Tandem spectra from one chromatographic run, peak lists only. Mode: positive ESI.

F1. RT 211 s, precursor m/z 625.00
84.960	57
134.060	43
201.048	65
279.094	70
303.141	40
304.191	71
306.077	55
394.231	100
395.095	86
506.332	38

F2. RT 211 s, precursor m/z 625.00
84.960	65
134.060	52
201.049	72
279.093	57
303.142	55
304.191	54
306.076	45
394.231	100
395.095	96
407.190	50

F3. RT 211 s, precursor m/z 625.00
84.960	60
134.060	55
201.049	79
279.093	72
303.141	56
394.231	93
395.095	100
407.190	53
421.168	43
506.332	41

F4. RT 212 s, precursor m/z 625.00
84.960	66
134.060	54
201.049	86
279.093	78
303.142	82
394.230	96
395.095	100
407.189	66
421.169	62
506.331	50

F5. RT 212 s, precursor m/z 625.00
84.960	68
201.049	78
279.094	72
289.163	72
303.142	84
394.231	99
395.095	100
407.189	79
421.169	78
506.332	55

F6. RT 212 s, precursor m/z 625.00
84.960	56
201.048	65
279.094	65
289.163	80
303.142	77
354.207	57
394.231	100
395.095	87
407.189	71
421.168	74

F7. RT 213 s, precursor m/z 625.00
84.960	43
201.049	48
279.093	46
289.163	62
303.142	44
354.207	71
394.231	100
395.095	85
407.188	66
421.169	63

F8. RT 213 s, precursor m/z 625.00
84.960	22
134.060	37
201.049	29
279.093	25
354.207	45
394.231	97
395.095	100
407.189	52
421.168	43
506.331	23

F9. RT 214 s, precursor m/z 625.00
134.060	45
201.048	20
279.094	19
354.207	23
393.209	18
394.231	70
395.095	100
407.189	57
421.169	41
506.332	24

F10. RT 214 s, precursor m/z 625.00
134.060	56
201.049	29
215.126	22
279.094	27
393.210	48
394.230	68
395.095	100
407.190	94
421.169	51
506.332	32

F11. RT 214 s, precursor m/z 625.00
134.060	29
180.081	30
201.049	21
215.126	19
393.209	68
394.227	43
395.095	51
407.189	100
421.168	39
506.331	31

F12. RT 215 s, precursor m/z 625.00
84.960	16
180.081	45
201.048	16
215.126	18
393.209	100
394.225	38
395.095	23
407.189	100
421.168	31
506.331	29

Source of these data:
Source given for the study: cover crops
Method: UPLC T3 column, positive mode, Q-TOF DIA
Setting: hydroponic
Material: root exudate
Study: CoverCrop RootExudates LCMS/MS DIA
